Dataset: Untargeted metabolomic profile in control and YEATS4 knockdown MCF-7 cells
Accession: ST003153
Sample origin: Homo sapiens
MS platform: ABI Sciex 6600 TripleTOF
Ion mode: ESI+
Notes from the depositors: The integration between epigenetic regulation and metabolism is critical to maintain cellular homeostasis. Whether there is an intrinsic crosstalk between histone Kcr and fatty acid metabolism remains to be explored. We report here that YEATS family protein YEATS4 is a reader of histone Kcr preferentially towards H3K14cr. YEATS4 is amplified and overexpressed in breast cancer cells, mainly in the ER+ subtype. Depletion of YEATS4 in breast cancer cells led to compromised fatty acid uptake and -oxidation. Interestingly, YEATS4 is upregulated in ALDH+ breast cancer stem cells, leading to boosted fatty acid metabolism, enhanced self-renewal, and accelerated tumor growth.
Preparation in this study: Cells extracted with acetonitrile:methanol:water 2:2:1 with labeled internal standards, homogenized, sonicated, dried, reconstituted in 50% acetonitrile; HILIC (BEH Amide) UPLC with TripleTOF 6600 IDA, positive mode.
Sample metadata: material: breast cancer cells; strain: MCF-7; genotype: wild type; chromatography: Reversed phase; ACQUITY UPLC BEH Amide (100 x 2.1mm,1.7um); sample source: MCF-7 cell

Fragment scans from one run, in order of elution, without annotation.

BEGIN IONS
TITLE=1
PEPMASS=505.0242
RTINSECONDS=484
484.298 100
247.105 3
351.258 3
369.268 2
END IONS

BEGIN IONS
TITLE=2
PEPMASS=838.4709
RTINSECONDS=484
838.470 100
86.099 13
716.205 10
763.849 10
802.978 10
110.072 6
183.158 6
184.085 6
247.100 6
308.101 6
537.246 6
545.776 6
546.265 6
555.309 6
END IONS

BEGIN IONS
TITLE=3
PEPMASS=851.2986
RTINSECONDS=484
838.454 100
102.059 67
184.089 67
345.174 67
367.148 67
685.681 67
758.433 67
802.739 67
840.139 67
843.422 67
219.938 33
227.096 33
228.112 33
231.886 33
END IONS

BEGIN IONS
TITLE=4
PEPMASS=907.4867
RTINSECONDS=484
907.489 100
317.145 17
497.538 17
794.320 17
851.305 17
851.883 17
168.853 9
184.075 9
186.158 9
192.120 9
197.844 9
201.147 9
201.971 9
219.082 9
END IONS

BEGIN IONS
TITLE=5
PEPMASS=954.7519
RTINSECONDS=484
954.748 100
139.874 5
163.068 5
192.184 5
387.155 5
425.130 5
755.008 5
758.990 5
837.421 5
907.481 5
907.862 5
907.972 5
908.188 5
950.523 5
END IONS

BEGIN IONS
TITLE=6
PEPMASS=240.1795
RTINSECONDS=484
58.067 100
98.979 50
99.983 50
122.101 50
138.994 43
140.068 43
148.952 43
150.089 43
151.174 43
151.818 43
153.118 43
153.845 43
154.884 43
158.101 43
END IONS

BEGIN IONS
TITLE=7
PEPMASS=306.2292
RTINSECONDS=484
184.075 100
86.100 55
186.025 55
84.083 37
125.009 37
127.007 37
185.080 37
243.059 37
58.064 18
76.038 18
85.039 18
92.016 18
102.004 18
128.038 18
END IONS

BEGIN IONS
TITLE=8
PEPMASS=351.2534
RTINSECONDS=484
240.179 100
86.097 67
184.085 67
58.068 33
84.043 33
123.061 33
130.083 33
185.047 33
192.122 33
216.887 33
267.118 33
275.813 33
294.133 33
306.192 33
END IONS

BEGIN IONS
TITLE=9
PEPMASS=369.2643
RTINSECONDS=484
369.260 100
184.081 82
84.086 34
104.105 34
186.085 34
86.099 23
185.080 23
241.158 23
351.245 23
59.045 11
71.076 11
106.109 11
116.109 11
123.066 11
END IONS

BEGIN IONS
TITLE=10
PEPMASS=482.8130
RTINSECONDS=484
81.034 100
186.087 100
369.262 100
43.953 50
130.151 50
164.078 50
184.074 50
185.024 50
232.996 50
244.149 50
258.100 50
388.453 50
441.087 50
442.428 50
END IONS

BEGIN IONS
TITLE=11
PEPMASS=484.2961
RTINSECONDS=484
484.298 100
351.256 4
84.083 3
369.265 1
END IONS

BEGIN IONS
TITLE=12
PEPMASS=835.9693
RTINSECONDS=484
484.298 100
351.248 4
END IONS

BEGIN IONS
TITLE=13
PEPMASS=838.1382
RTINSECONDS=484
838.145 100
86.103 29
502.456 29
545.769 29
546.252 29
802.484 29
802.727 29
160.194 14
217.956 14
219.259 14
226.123 14
230.865 14
231.110 14
257.141 14
END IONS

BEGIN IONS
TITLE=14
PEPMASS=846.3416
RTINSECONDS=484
325.134 100
487.204 31
838.141 19
838.474 19
145.058 12
163.066 12
184.072 12
289.093 12
386.248 12
463.220 12
649.242 12
706.041 12
745.062 12
837.770 12
END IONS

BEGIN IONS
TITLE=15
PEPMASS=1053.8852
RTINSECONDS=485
1026.356 100
325.119 67
487.188 67
846.134 67
846.792 67
963.802 67
1050.234 67
255.032 33
263.251 33
301.752 33
302.962 33
367.126 33
387.475 33
427.394 33
END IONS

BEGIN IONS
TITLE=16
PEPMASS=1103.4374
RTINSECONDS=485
1103.445 100
180.095 58
1054.232 5
1054.022 4
1053.885 3
1100.040 3
163.074 2
902.450 2
924.328 2
1053.643 2
1054.401 2
1085.448 2
1101.919 2
END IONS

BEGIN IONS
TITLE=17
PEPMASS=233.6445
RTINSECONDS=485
123.058 100
84.047 22
111.048 22
151.868 18
155.072 18
83.050 13
45.036 9
56.052 9
70.068 9
78.041 9
80.055 9
101.063 9
106.031 9
173.096 9
END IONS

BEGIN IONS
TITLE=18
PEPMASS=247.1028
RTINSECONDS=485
136.065 100
148.066 12
84.046 3
119.041 2
174.086 2
END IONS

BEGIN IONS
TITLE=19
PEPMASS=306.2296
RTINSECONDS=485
136.064 100
184.076 72
84.044 28
186.089 21
306.234 21
58.065 14
76.044 14
86.098 14
92.024 14
130.051 14
243.052 14
261.166 14
67.056 7
74.006 7
END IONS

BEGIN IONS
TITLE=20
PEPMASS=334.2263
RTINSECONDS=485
306.226 100
147.083 21
58.064 14
136.934 14
184.083 14
73.028 7
84.083 7
86.101 7
103.047 7
110.957 7
119.091 7
128.105 7
129.112 7
136.065 7
END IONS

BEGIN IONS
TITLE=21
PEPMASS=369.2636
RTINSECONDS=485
184.081 100
186.087 100
84.083 50
104.111 50
125.002 50
185.076 50
306.222 50
58.068 25
66.082 25
71.075 25
86.101 25
97.035 25
105.114 25
110.048 25
END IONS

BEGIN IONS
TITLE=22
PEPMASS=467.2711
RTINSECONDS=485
184.085 100
242.120 100
330.950 100
369.265 100
405.066 100
431.807 100
40.943 50
89.954 50
134.034 50
136.827 50
152.069 50
159.978 50
164.086 50
175.128 50
END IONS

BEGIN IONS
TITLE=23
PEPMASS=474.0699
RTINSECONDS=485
182.085 100
394.102 100
376.097 50
97.052 23
129.103 16
184.081 16
278.107 16
84.049 8
87.048 8
102.907 8
134.827 8
164.044 8
207.058 8
223.945 8
END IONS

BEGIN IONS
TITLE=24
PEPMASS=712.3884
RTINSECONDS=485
712.381 100
70.067 11
129.104 11
184.083 11
394.093 11
669.694 11
670.010 11
84.095 5
86.095 5
145.965 5
225.148 5
226.117 5
247.012 5
256.272 5
END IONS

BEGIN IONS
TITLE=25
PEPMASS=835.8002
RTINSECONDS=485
712.374 100
712.727 58
86.099 25
70.073 12
236.020 12
389.742 12
659.907 12
716.446 12
802.341 12
802.986 12
185.803 6
186.776 6
204.092 6
215.142 6
END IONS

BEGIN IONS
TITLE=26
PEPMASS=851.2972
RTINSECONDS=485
70.065 100
136.080 100
778.434 100
834.751 100
835.734 100
67.096 50
115.947 50
198.187 50
200.124 50
287.147 50
301.147 50
304.225 50
367.146 50
378.059 50
END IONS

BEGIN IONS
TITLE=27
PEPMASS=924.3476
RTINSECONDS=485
924.358 100
839.468 20
851.178 20
894.699 20
906.356 20
919.114 20
99.853 10
161.888 10
184.087 10
188.003 10
199.888 10
204.094 10
346.212 10
445.381 10
END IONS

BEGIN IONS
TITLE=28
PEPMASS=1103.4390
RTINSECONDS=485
1103.446 100
180.099 78
924.230 10
924.375 6
89.934 3
96.102 3
142.133 3
184.087 3
259.208 3
269.125 3
301.132 3
337.378 3
350.253 3
364.949 3
END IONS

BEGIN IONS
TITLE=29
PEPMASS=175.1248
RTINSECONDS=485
70.068 100
60.058 8
130.103 2
116.073 2
71.051 2
END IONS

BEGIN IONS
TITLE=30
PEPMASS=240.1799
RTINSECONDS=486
70.067 100
240.179 14
60.060 8
58.067 5
72.084 5
116.074 5
128.110 5
130.104 5
45.037 3
57.940 3
68.051 3
71.019 3
73.029 3
84.070 3
END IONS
